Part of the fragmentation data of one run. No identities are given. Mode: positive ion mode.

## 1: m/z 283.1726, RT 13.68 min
strong (>30%): 163.0235 223.0502 114.9600 102.9709
medium (5-30%): 171.0289 162.9875

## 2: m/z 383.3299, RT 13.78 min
strong (>30%): 383.3303
medium (5-30%): 322.9897
weak (<5%): 323.2248 301.2094 338.9993 257.0048 98.9787 88.1112

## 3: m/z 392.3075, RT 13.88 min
strong (>30%): 149.0233 150.0264
medium (5-30%): 167.0341 280.1620 168.0362 271.9394 314.9273 296.9153 331.9540 279.1599
weak (<5%): 263.0188 286.8917

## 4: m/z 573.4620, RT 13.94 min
strong (>30%): 573.4639
weak (<5%): 59.0622

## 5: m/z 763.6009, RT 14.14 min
strong (>30%): 763.5997
medium (5-30%): 184.0738
weak (<5%): 101.1120

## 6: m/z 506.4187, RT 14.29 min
strong (>30%): 116.1458 88.1137
medium (5-30%): 416.8299 471.2388 339.1507 102.1264 423.2559 388.0960

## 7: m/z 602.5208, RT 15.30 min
strong (>30%): 602.5127 88.1128 212.1160
weak (<5%): 89.0602

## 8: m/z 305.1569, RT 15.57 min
strong (>30%): 305.1580
weak (<5%): 64.9794

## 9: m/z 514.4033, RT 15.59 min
strong (>30%): 514.4069
medium (5-30%): 88.1112 512.7719 413.2705

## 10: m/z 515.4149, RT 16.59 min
strong (>30%): 515.4204
medium (5-30%): 455.2193 143.0179 329.2229
weak (<5%): 88.1142

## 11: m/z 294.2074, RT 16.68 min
strong (>30%): 294.2070 277.1838 174.0072 234.0677
medium (5-30%): 234.0551 221.1182 161.0976
weak (<5%): 113.9522

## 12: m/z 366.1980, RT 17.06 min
strong (>30%): 279.0929 366.2025 88.1128

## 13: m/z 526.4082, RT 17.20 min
strong (>30%): 526.4090
weak (<5%): 100.1125

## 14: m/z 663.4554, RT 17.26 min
strong (>30%): 663.4518
medium (5-30%): 551.3185 562.3989 576.4138 607.3937 495.2791
weak (<5%): 495.2622 439.2198

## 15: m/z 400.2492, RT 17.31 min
strong (>30%): 383.2811 400.2450 271.1525 339.9733 88.1143
medium (5-30%): 88.1249 121.0636 165.0947

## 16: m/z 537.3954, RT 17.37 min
strong (>30%): 537.3912
medium (5-30%): 282.0480
weak (<5%): 416.0279 281.0481

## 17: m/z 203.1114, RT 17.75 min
strong (>30%): 143.0542 203.1103 101.0102
medium (5-30%): 83.0012 143.0242

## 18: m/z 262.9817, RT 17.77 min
strong (>30%): 262.9818 203.1121 203.0747
medium (5-30%): 143.0561 132.1357 104.9947 180.9771 101.0088 143.0200 143.0343
weak (<5%): 82.9930

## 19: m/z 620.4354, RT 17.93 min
strong (>30%): 620.4342
medium (5-30%): 603.4139 491.2674 321.2511 133.0886
weak (<5%): 277.2069 177.1129 165.0945 233.1922

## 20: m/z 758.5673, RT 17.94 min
strong (>30%): 758.5732
medium (5-30%): 184.0735

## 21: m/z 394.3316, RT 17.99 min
strong (>30%): 100.1133 394.3289 229.9739 334.1710
medium (5-30%): 88.1127 311.1902 375.8872

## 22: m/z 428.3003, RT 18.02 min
strong (>30%): 88.1190 102.1254 271.1569
medium (5-30%): 100.1146 100.1075

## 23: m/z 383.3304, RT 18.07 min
strong (>30%): 383.3258 322.9859 130.9328
medium (5-30%): 339.0037 172.9801 200.9679 256.9628 278.9696 257.0056 218.9406 158.9633 271.1626 216.9770 190.9906 156.9071 322.9518 174.9211 262.9457 262.9023 323.0817 172.9393 170.9627

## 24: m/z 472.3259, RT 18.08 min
strong (>30%): 472.3203
medium (5-30%): 315.1797 427.3004
weak (<5%): 277.2213 89.0582

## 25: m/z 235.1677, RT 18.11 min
strong (>30%): 235.1676
medium (5-30%): 216.9516 98.9739 176.8789

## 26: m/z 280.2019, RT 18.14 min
strong (>30%): 98.9754 220.0963 159.0333 160.0348 158.9959 159.9989 202.0461 220.0631 150.0311
medium (5-30%): 219.0486 99.9773 149.0197 220.0258 88.1099 54.9907

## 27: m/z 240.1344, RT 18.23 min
strong (>30%): 240.1371 223.1197 127.0874
medium (5-30%): 195.1183 180.9815 179.9926 153.0987 84.0819
weak (<5%): 151.0996

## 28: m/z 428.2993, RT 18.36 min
strong (>30%): 100.1066 271.1581 102.1281
medium (5-30%): 100.1154 88.1185

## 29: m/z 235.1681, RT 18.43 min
strong (>30%): 216.9494 154.9317
medium (5-30%): 176.8845

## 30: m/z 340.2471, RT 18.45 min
strong (>30%): 257.9675
medium (5-30%): 159.0272

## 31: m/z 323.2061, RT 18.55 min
strong (>30%): 262.9815
medium (5-30%): 263.0285 104.9952 202.9621 180.9807 218.9508 159.0319 98.9753 158.9616 281.2050 256.9635

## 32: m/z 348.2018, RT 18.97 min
strong (>30%): 331.0036 98.9849 252.9971
medium (5-30%): 176.9890 254.9959 174.9929 348.1982 276.8919

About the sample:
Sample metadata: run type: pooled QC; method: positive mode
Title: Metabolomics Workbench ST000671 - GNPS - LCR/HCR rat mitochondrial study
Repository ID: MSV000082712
